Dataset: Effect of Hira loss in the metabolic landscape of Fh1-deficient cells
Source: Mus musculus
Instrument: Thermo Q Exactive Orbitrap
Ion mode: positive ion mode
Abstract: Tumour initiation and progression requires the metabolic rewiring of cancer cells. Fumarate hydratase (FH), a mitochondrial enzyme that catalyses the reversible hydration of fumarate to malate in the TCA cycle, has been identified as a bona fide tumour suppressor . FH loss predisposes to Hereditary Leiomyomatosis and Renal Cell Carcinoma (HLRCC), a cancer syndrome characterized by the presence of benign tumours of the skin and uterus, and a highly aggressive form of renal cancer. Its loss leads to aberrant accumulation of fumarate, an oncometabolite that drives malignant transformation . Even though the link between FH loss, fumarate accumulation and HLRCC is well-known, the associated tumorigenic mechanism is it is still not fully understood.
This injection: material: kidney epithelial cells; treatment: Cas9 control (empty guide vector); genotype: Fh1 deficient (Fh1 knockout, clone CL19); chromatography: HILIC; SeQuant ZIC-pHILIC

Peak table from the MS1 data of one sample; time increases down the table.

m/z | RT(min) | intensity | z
141.113 | 8.01 | 6.0e5 | -
198.113 | 8.01 | 3.3e5 | -
127.086 | 8.01 | 3.3e5 | -
99.055 | 8.01 | 3.1e5 | -
224.185 | 8.01 | 2.8e5 | -
163.053 | 8.01 | 2.3e5 | -
212.068 | 8.01 | 2.1e5 | -
276.196 | 8.03 | 5.7e5 | -
246.181 | 8.03 | 3.9e5 | -
180.102 | 8.03 | 3.1e5 | -
243.137 | 8.03 | 2.8e5 | -
457.268 | 8.03 | 2.8e5 | -
265.165 | 8.03 | 2.3e5 | -
662.982 | 8.05 | 3.1e5 | -
344.227 | 8.05 | 2.5e5 | -
130.159 | 8.05 | 2.1e5 | -
358.050 | 8.07 | 2.4e5 | -
212.081 | 8.13 | 1.3e6 | -
146.980 | 8.13 | 1.2e6 | -
231.133 | 8.13 | 7.0e5 | -
139.050 | 8.13 | 7.0e5 | -
142.086 | 8.13 | 6.9e5 | -
158.081 | 8.13 | 4.8e5 | -
217.107 | 8.13 | 4.1e5 | -
117.066 | 8.13 | 4.0e5 | -
178.122 | 8.13 | 3.6e5 | -
156.138 | 8.13 | 3.6e5 | -
183.078 | 8.13 | 3.3e5 | -
142.097 | 8.13 | 2.5e5 | -
148.087 | 8.13 | 2.1e5 | -
188.175 | 8.13 | 2.0e5 | -
305.251 | 8.15 | 5.1e5 | -
344.034 | 8.15 | 4.8e5 | -
151.096 | 8.15 | 4.0e5 | -
195.122 | 8.15 | 3.9e5 | -
177.054 | 8.15 | 3.7e5 | -
205.037 | 8.15 | 2.9e5 | -
130.050 | 8.15 | 2.6e5 | -
136.062 | 8.15 | 2.5e5 | -
210.170 | 8.15 | 2.3e5 | -
326.159 | 8.15 | 2.3e5 | -
438.378 | 8.15 | 2.2e5 | -
79.021 | 8.17 | 2.1e6 | -
316.162 | 8.17 | 7.0e5 | -
582.200 | 8.17 | 6.5e5 | 1
440.205 | 8.17 | 4.9e5 | -
663.315 | 8.17 | 4.2e5 | -
371.112 | 8.17 | 3.7e5 | -
206.140 | 8.17 | 2.7e5 | -
253.179 | 8.17 | 2.3e5 | -
366.210 | 8.17 | 2.1e5 | -
301.142 | 8.18 | 4.8e5 | -
317.154 | 8.18 | 2.6e5 | -
190.957 | 8.18 | 2.5e5 | -
300.201 | 8.18 | 2.2e5 | -
309.180 | 8.18 | 2.0e5 | -
415.185 | 8.20 | 2.4e5 | -
220.182 | 8.20 | 2.1e5 | -
424.185 | 8.22 | 1.5e6 | -
247.128 | 8.22 | 5.4e5 | -
172.110 | 8.22 | 2.4e5 | -
280.162 | 8.22 | 2.0e5 | -
662.980 | 8.24 | 3.4e5 | -
384.195 | 8.24 | 2.6e5 | -
368.257 | 8.24 | 2.3e5 | -
212.178 | 8.24 | 2.2e5 | -
360.047 | 8.24 | 2.1e5 | -
191.110 | 8.24 | 2.1e5 | -
262.129 | 8.24 | 2.0e5 | -
247.057 | 8.26 | 1.5e6 | -
105.074 | 8.26 | 6.5e5 | -
204.098 | 8.26 | 5.3e5 | -
225.134 | 8.26 | 5.2e5 | -
480.127 | 8.26 | 2.4e5 | -
551.708 | 8.26 | 2.0e5 | -
212.125 | 8.28 | 3.6e5 | -
122.081 | 8.28 | 3.2e5 | -
158.117 | 8.28 | 2.1e5 | -
299.161 | 8.30 | 3.1e5 | -
445.195 | 8.30 | 2.5e5 | -
187.107 | 8.32 | 1.4e6 | -
328.011 | 8.32 | 1.3e6 | -
486.280 | 8.32 | 5.5e5 | -
246.133 | 8.32 | 3.6e5 | -
297.159 | 8.32 | 3.5e5 | -
786.162 | 8.32 | 3.2e5 | -
234.108 | 8.32 | 3.0e5 | -
200.173 | 8.32 | 2.8e5 | -
218.102 | 8.32 | 2.7e5 | -
151.086 | 8.32 | 2.4e5 | -
147.076 | 8.32 | 2.4e5 | -
130.050 | 8.32 | 2.4e5 | -
184.097 | 8.32 | 2.1e5 | -
250.988 | 8.32 | 2.1e5 | -
88.076 | 8.34 | 1.8e6 | -
74.097 | 8.34 | 1.3e6 | -
100.112 | 8.34 | 4.6e5 | -
96.064 | 8.34 | 4.5e5 | -
227.139 | 8.34 | 3.5e5 | -
169.097 | 8.34 | 3.2e5 | -
223.096 | 8.34 | 2.6e5 | -
258.153 | 8.34 | 2.6e5 | -
229.118 | 8.36 | 1.4e6 | 1
139.050 | 8.36 | 4.5e5 | -
88.112 | 8.36 | 3.6e5 | -
308.090 | 8.36 | 3.3e5 | -
663.649 | 8.36 | 2.6e5 | -
181.097 | 8.36 | 2.2e5 | -
212.117 | 8.38 | 4.8e5 | -
174.992 | 8.38 | 2.3e5 | -
430.070 | 8.38 | 2.2e5 | -
426.181 | 8.38 | 2.0e5 | -
129.066 | 8.40 | 1.7e6 | -
98.984 | 8.40 | 4.0e5 | -
101.060 | 8.40 | 2.9e5 | -
188.958 | 8.40 | 2.5e5 | -
94.065 | 8.40 | 2.5e5 | -
331.186 | 8.40 | 2.1e5 | -
183.101 | 8.40 | 2.1e5 | -
190.107 | 8.42 | 1.9e6 | -
160.097 | 8.42 | 1.0e6 | -
332.999 | 8.42 | 4.9e5 | -
134.081 | 8.42 | 4.1e5 | -
212.068 | 8.42 | 2.7e5 | -
176.092 | 8.42 | 2.6e5 | -
271.151 | 8.42 | 2.5e5 | -
261.120 | 8.42 | 2.4e5 | -
155.081 | 8.42 | 2.4e5 | -
579.276 | 8.42 | 2.0e5 | -
216.066 | 8.44 | 8.9e5 | -
157.170 | 8.44 | 8.1e5 | -
353.206 | 8.44 | 4.0e5 | -
385.196 | 8.44 | 3.3e5 | -
518.114 | 8.44 | 2.9e5 | -
432.279 | 8.44 | 2.3e5 | -
405.198 | 8.46 | 1.2e6 | -
180.086 | 8.46 | 7.1e5 | -
317.172 | 8.46 | 3.3e5 | -
432.067 | 8.46 | 2.2e5 | -
225.123 | 8.46 | 2.1e5 | -
172.116 | 8.47 | 2.4e6 | 1
102.074 | 8.47 | 8.9e5 | -
146.081 | 8.47 | 5.4e5 | -
550.707 | 8.47 | 4.4e5 | 2
486.222 | 8.47 | 2.9e5 | -
111.055 | 8.49 | 6.4e5 | -
344.090 | 8.49 | 5.1e5 | -
234.064 | 8.49 | 3.7e5 | -
658.248 | 8.49 | 3.0e5 | -
212.175 | 8.49 | 2.6e5 | -
148.097 | 8.51 | 8.9e5 | -
215.102 | 8.51 | 5.6e5 | -
427.154 | 8.51 | 3.0e5 | -
126.091 | 8.51 | 2.4e5 | -
302.070 | 8.51 | 2.3e5 | -
414.139 | 8.51 | 2.2e5 | -
135.101 | 8.51 | 2.2e5 | -
281.149 | 8.51 | 2.2e5 | -
289.139 | 8.53 | 4.3e5 | -
596.215 | 8.53 | 4.0e5 | -
126.102 | 8.53 | 3.9e5 | -
125.107 | 8.53 | 3.8e5 | -
136.087 | 8.53 | 3.7e5 | -
385.128 | 8.53 | 3.6e5 | -
245.149 | 8.53 | 3.0e5 | -
72.081 | 8.53 | 2.5e5 | -
259.092 | 8.53 | 2.4e5 | -
170.129 | 8.53 | 2.2e5 | -
212.138 | 8.53 | 2.1e5 | -
275.103 | 8.55 | 1.9e6 | -
656.251 | 8.55 | 1.7e6 | 1
446.168 | 8.55 | 1.6e6 | -
601.192 | 8.55 | 3.0e5 | -
154.086 | 8.55 | 2.8e5 | -
407.205 | 8.55 | 2.4e5 | -
212.114 | 8.57 | 4.9e5 | -
760.582 | 8.57 | 2.7e5 | -
596.090 | 8.57 | 2.5e5 | -
120.061 | 8.59 | 1.3e6 | -
602.189 | 8.59 | 1.2e6 | -
380.173 | 8.59 | 6.6e5 | -
168.077 | 8.59 | 4.1e5 | -
405.172 | 8.59 | 3.9e5 | -
212.068 | 8.59 | 2.8e5 | -
391.189 | 8.59 | 2.5e5 | -
98.983 | 8.61 | 5.3e5 | -
396.168 | 8.61 | 5.1e5 | -
400.143 | 8.61 | 4.8e5 | -
615.260 | 8.61 | 4.8e5 | -
450.060 | 8.61 | 2.8e5 | -
502.275 | 8.63 | 1.2e6 | 1
438.178 | 8.63 | 5.1e5 | -
439.210 | 8.63 | 5.0e5 | -
133.061 | 8.63 | 3.6e5 | -
359.181 | 8.63 | 3.0e5 | -
330.096 | 8.63 | 2.8e5 | -
276.106 | 8.63 | 2.4e5 | -
161.092 | 8.65 | 2.0e6 | -
447.159 | 8.65 | 1.2e6 | 1
339.620 | 8.65 | 8.9e5 | -
425.177 | 8.65 | 8.7e5 | -
448.062 | 8.65 | 6.6e5 | -
84.044 | 8.65 | 6.4e5 | -
505.221 | 8.65 | 5.9e5 | 1
421.199 | 8.65 | 5.6e5 | -
336.147 | 8.65 | 5.2e5 | -
307.118 | 8.65 | 3.5e5 | -
447.690 | 8.65 | 2.9e5 | -
92.070 | 8.65 | 2.9e5 | -
308.114 | 8.67 | 1.1e6 | -
391.101 | 8.67 | 9.0e5 | -
422.183 | 8.67 | 7.9e5 | -
578.273 | 8.67 | 7.6e5 | -
236.081 | 8.67 | 5.5e5 | -
506.205 | 8.67 | 4.8e5 | -
280.121 | 8.67 | 4.7e5 | -
394.188 | 8.67 | 4.5e5 | -
236.072 | 8.69 | 2.4e6 | 1
120.061 | 8.69 | 1.6e6 | -
216.066 | 8.69 | 7.9e5 | -
461.138 | 8.69 | 7.0e5 | -
488.177 | 8.69 | 6.7e5 | -
385.153 | 8.69 | 6.1e5 | -
178.122 | 8.69 | 3.7e5 | -
358.196 | 8.69 | 3.6e5 | -
120.058 | 8.69 | 3.5e5 | -
109.076 | 8.69 | 3.4e5 | -
410.183 | 8.69 | 3.4e5 | -
270.148 | 8.71 | 1.4e6 | -
120.062 | 8.71 | 1.3e6 | -
276.191 | 8.71 | 9.2e5 | -
422.126 | 8.71 | 4.4e5 | -
487.279 | 8.71 | 3.5e5 | -
136.087 | 8.71 | 3.5e5 | -
112.076 | 8.71 | 3.2e5 | -
129.102 | 8.71 | 3.0e5 | -
193.095 | 8.73 | 7.2e5 | -
203.052 | 8.73 | 4.7e5 | -
262.128 | 8.73 | 3.9e5 | -
445.666 | 8.73 | 3.5e5 | -
298.096 | 8.73 | 3.5e5 | -
173.092 | 8.73 | 3.5e5 | -
658.249 | 8.73 | 3.2e5 | -
177.069 | 8.73 | 3.1e5 | -
224.185 | 8.73 | 2.7e5 | -
212.081 | 8.74 | 1.6e6 | -
446.066 | 8.74 | 6.2e5 | -
603.192 | 8.74 | 4.5e5 | -
128.082 | 8.74 | 4.2e5 | -
702.266 | 8.74 | 4.0e5 | -
296.065 | 8.78 | 7.7e5 | -
386.145 | 8.78 | 5.1e5 | -
86.095 | 8.78 | 2.9e5 | -
468.140 | 8.80 | 4.7e5 | -
297.159 | 8.80 | 3.5e5 | -
235.154 | 8.80 | 3.2e5 | -
165.102 | 8.80 | 2.6e5 | -
88.076 | 8.82 | 1.6e6 | -
570.178 | 8.82 | 6.4e5 | -
236.149 | 8.82 | 5.4e5 | -
198.123 | 8.82 | 4.5e5 | -
206.140 | 8.82 | 2.9e5 | -
402.144 | 8.84 | 7.6e5 | -
484.106 | 8.84 | 5.7e5 | -
336.180 | 8.84 | 3.7e5 | -
177.054 | 8.86 | 3.4e5 | -
216.094 | 8.86 | 2.5e5 | -
113.090 | 8.88 | 5.0e5 | -
199.180 | 8.88 | 3.2e5 | -
345.188 | 8.90 | 3.0e5 | -
312.158 | 8.90 | 2.7e5 | -
149.117 | 8.90 | 2.6e5 | -
252.997 | 8.92 | 6.6e5 | -
245.079 | 8.92 | 6.2e5 | -
146.081 | 8.92 | 6.0e5 | -
310.113 | 8.92 | 4.4e5 | -
88.076 | 8.94 | 1.4e6 | -
86.060 | 8.94 | 1.2e6 | -
260.171 | 8.94 | 5.5e5 | -
337.109 | 8.94 | 3.8e5 | -
133.074 | 8.96 | 1.9e6 | -
349.117 | 8.96 | 7.9e5 | -
148.004 | 8.96 | 6.5e5 | -
71.072 | 8.96 | 4.6e5 | -
247.140 | 8.97 | 1.8e6 | -
127.021 | 8.97 | 8.9e5 | -
501.065 | 8.97 | 7.3e5 | -
108.011 | 8.97 | 7.2e5 | -
114.055 | 8.97 | 4.4e5 | -
144.066 | 8.97 | 4.4e5 | -
258.152 | 8.97 | 3.7e5 | -
196.064 | 8.97 | 2.4e5 | -
74.060 | 8.99 | 1.3e6 | -
376.050 | 8.99 | 8.7e5 | -
127.019 | 8.99 | 5.2e5 | -
276.196 | 8.99 | 4.4e5 | -
258.136 | 9.01 | 1.0e6 | -
344.227 | 9.01 | 3.2e5 | -
168.113 | 9.03 | 5.2e5 | -
215.069 | 9.05 | 2.1e6 | -
418.052 | 9.05 | 5.2e5 | -
325.153 | 9.07 | 1.4e6 | -
332.146 | 9.07 | 7.0e5 | -
472.264 | 9.07 | 6.6e5 | -
87.079 | 9.09 | 7.3e5 | -
72.055 | 9.11 | 8.8e5 | -
87.055 | 9.11 | 3.2e5 | -
131.082 | 9.13 | 1.6e6 | -
132.088 | 9.13 | 1.1e6 | -
86.095 | 9.13 | 9.2e5 | -
134.083 | 9.15 | 1.1e6 | -
493.153 | 9.15 | 4.1e5 | -
646.281 | 9.17 | 2.2e6 | 1
132.067 | 9.17 | 2.1e6 | -
600.266 | 9.17 | 1.7e6 | 1
115.050 | 9.17 | 8.8e5 | -
86.096 | 9.19 | 1.4e6 | -
98.983 | 9.21 | 1.9e6 | -
71.072 | 9.21 | 1.5e6 | -
88.076 | 9.21 | 1.2e6 | -
772.314 | 9.21 | 1.2e6 | -
74.060 | 9.21 | 1.0e6 | -
305.084 | 9.21 | 9.7e5 | -
522.201 | 9.21 | 7.4e5 | -
726.299 | 9.22 | 9.8e5 | -
84.064 | 9.22 | 6.9e5 | -
794.295 | 9.24 | 9.8e5 | -
166.061 | 9.24 | 6.9e5 | -
748.281 | 9.26 | 1.5e6 | -
451.186 | 9.26 | 7.3e5 | -
440.061 | 9.28 | 1.0e6 | -
296.065 | 9.28 | 9.1e5 | -
386.168 | 9.28 | 8.1e5 | -
364.079 | 9.30 | 6.3e5 | -
364.088 | 9.30 | 6.1e5 | -
396.168 | 9.30 | 4.4e5 | -
438.178 | 9.30 | 2.2e5 | -
102.091 | 9.30 | 2.2e5 | -
702.266 | 9.32 | 1.2e6 | -
81.045 | 9.32 | 1.0e6 | -
146.081 | 9.32 | 4.5e5 | -
422.184 | 9.32 | 4.3e5 | -
312.158 | 9.32 | 4.1e5 | -
235.154 | 9.32 | 3.8e5 | -
97.039 | 9.32 | 3.7e5 | -
340.153 | 9.34 | 1.8e6 | -
212.111 | 9.36 | 8.7e5 | -
305.251 | 9.36 | 5.4e5 | -
142.086 | 9.36 | 4.3e5 | -
246.134 | 9.36 | 3.7e5 | -
106.086 | 9.36 | 2.7e5 | -
257.149 | 9.38 | 1.2e6 | 1
217.107 | 9.38 | 4.7e5 | -
168.113 | 9.38 | 4.0e5 | -
168.076 | 9.38 | 3.4e5 | -
117.066 | 9.38 | 3.4e5 | -
112.076 | 9.38 | 2.7e5 | -
265.166 | 9.38 | 2.7e5 | -
239.138 | 9.40 | 1.2e6 | -
402.143 | 9.40 | 1.1e6 | 1
323.174 | 9.40 | 1.0e6 | -
225.134 | 9.40 | 4.6e5 | -
170.092 | 9.40 | 3.5e5 | -
332.184 | 9.40 | 3.4e5 | -
275.258 | 9.40 | 3.1e5 | -
142.097 | 9.40 | 2.5e5 | -
205.037 | 9.40 | 2.3e5 | -
92.016 | 9.42 | 9.0e5 | -
141.113 | 9.42 | 4.8e5 | -
332.005 | 9.42 | 4.4e5 | -
332.999 | 9.42 | 4.3e5 | -
212.071 | 9.42 | 3.4e5 | -
166.086 | 9.42 | 3.1e5 | -
180.102 | 9.42 | 2.2e5 | -
336.147 | 9.42 | 2.1e5 | -
143.118 | 9.42 | 2.0e5 | -
290.134 | 9.44 | 5.8e5 | -
212.075 | 9.44 | 4.6e5 | -
187.127 | 9.44 | 4.1e5 | -
375.198 | 9.44 | 3.8e5 | -
554.184 | 9.44 | 3.4e5 | -
205.143 | 9.44 | 3.3e5 | -
174.992 | 9.44 | 3.1e5 | -
140.011 | 9.44 | 3.1e5 | -
190.097 | 9.44 | 2.8e5 | -
141.066 | 9.44 | 2.7e5 | -
317.170 | 9.44 | 2.6e5 | -
224.185 | 9.44 | 2.6e5 | -
188.092 | 9.44 | 2.5e5 | -
225.123 | 9.44 | 2.4e5 | -
388.253 | 9.44 | 2.4e5 | -
151.123 | 9.44 | 2.3e5 | -
506.205 | 9.44 | 2.2e5 | -
198.113 | 9.44 | 2.1e5 | -
156.070 | 9.46 | 6.7e5 | -
212.117 | 9.46 | 4.4e5 | -
188.958 | 9.46 | 3.4e5 | -
394.188 | 9.46 | 2.4e5 | -
261.159 | 9.46 | 2.3e5 | -
217.129 | 9.48 | 1.2e6 | -
